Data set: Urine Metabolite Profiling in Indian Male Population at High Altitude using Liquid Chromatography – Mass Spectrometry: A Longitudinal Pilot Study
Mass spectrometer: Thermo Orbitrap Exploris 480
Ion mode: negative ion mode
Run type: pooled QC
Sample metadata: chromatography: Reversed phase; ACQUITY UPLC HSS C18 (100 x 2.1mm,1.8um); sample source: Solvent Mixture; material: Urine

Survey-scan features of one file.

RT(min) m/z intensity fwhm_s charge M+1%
1.32 232.0276 1.3e7 5 1 7
1.32 457.0641 2.1e6 10 - -
1.32 419.1121 1.9e6 7 - -
1.34 359.0969 8.1e6 11 1 18
1.34 151.0607 6.6e6 12 - -
1.34 506.1244 6.3e6 5 1 18
1.34 354.0268 2.5e6 5 - -
1.35 430.0757 4.2e6 5 - -
1.35 120.0122 3.1e6 4 - -
1.35 270.9755 2.4e6 6 - -
1.37 411.0586 1.2e7 6 1 17
1.37 480.0581 4.7e6 5 - -
1.37 556.1070 3.4e6 4 - -
1.37 606.0893 2.5e6 3 - -
1.37 418.9885 2.0e6 5 - -
1.37 248.0224 2.0e6 11 - -
1.37 420.0588 1.9e6 5 - -
1.39 418.0281 1.2e7 8 1 11
1.39 544.0593 1.0e7 4 1 17
1.39 470.0414 7.4e6 4 - -
1.39 344.0101 4.9e6 5 - -
1.39 263.0081 2.9e6 5 - -
1.39 342.9397 2.5e6 8 - -
1.39 567.1115 2.3e6 5 - -
1.39 220.9753 2.2e6 6 - -
1.40 174.0765 7.6e6 5 1 8
1.40 320.9580 3.6e6 7 - -
1.40 555.0640 2.5e6 5 - -
1.40 628.0988 2.3e6 4 - -
1.40 527.0805 2.3e6 6 - -
1.40 702.1166 2.1e6 5 - -
1.42 285.0717 3.7e6 7 - -
1.42 119.0170 2.5e6 9 - -
1.43 125.0241 7.1e6 8 - -
1.43 479.0153 6.7e6 6 1 15
1.43 120.0122 5.2e6 7 - -
1.43 187.0241 4.8e6 8 1 8
1.43 286.1034 3.7e6 9 1 14
1.45 175.0241 5.5e6 5 - -
1.45 237.0065 3.3e6 6 - -
1.45 127.0146 2.8e6 32 - -
1.45 180.0659 1.9e6 7 - -
1.47 191.0190 9.3e6 13 - -
1.47 317.0503 4.8e6 6 1 13
1.47 287.0398 3.9e6 9 1 16
1.47 143.0345 3.6e6 5 - -
1.47 245.1133 3.2e6 10 1 11
1.47 204.0870 2.4e6 6 - -
1.47 157.0137 2.1e6 6 - -
1.48 279.0711 8.5e6 7 1 10
1.48 257.0769 7.5e6 11 1 13
1.48 218.0662 6.1e6 12 - -
1.48 280.0850 3.2e6 8 - -
1.48 181.0711 3.1e6 12 - -
1.48 148.9909 3.1e6 7 - -
1.48 105.0014 2.4e6 7 - -
1.48 641.2025 2.1e6 6 1 36
1.50 418.1087 1.1e7 9 1 15
1.50 143.0346 3.9e6 7 - -
1.50 275.0697 3.1e6 7 - -
1.52 151.0607 6.4e6 12 - -
1.52 167.0344 6.1e6 14 - -
1.52 323.0179 3.8e6 5 - -
1.52 307.9505 2.1e6 4 - -
1.52 285.9686 2.0e6 5 - -
1.52 607.1178 1.9e6 4 - -
1.53 172.0609 4.4e6 7 1 10
1.53 190.0714 1.9e6 9 - -
1.55 197.0673 1.4e7 14 1 6
1.55 250.0745 2.7e6 8 - -
1.55 289.0555 2.0e6 14 - -
1.56 250.0381 7.0e6 5 - -
1.56 164.9857 2.0e6 5 - -
1.56 311.9842 1.9e6 6 - -
1.58 176.9857 4.6e6 5 - -
1.58 129.0554 2.3e6 7 - -
1.60 147.0658 1.3e7 14 - -
1.60 173.9860 3.0e6 12 - -
1.60 308.0799 2.7e6 9 1 14
1.61 217.9756 7.1e6 13 1 6
1.61 179.0535 5.5e6 142 - -
1.61 496.0569 5.0e6 5 - -
1.61 524.0515 4.4e6 5 1 20
1.61 323.9842 3.8e6 6 - -
1.61 258.0432 2.0e6 5 - -
1.63 159.0657 4.5e6 16 - -
1.63 563.0295 2.2e6 5 - -
1.63 427.0171 2.0e6 11 - -
1.63 785.0818 1.9e6 6 1 48
1.65 465.0625 5.7e6 4 1 28
1.65 230.0661 5.5e6 10 1 10
1.65 726.0925 4.9e6 4 - -
1.65 112.0514 4.5e6 7 - -
1.65 591.0246 4.1e6 6 1 21
1.65 201.0874 3.1e6 10 - -
1.65 530.1066 2.7e6 5 - -
1.65 339.9788 2.6e6 11 - -
1.66 173.0085 1.7e7 10 - -
1.66 754.0872 1.1e7 5 1 30
1.66 782.0821 1.1e7 7 1 40
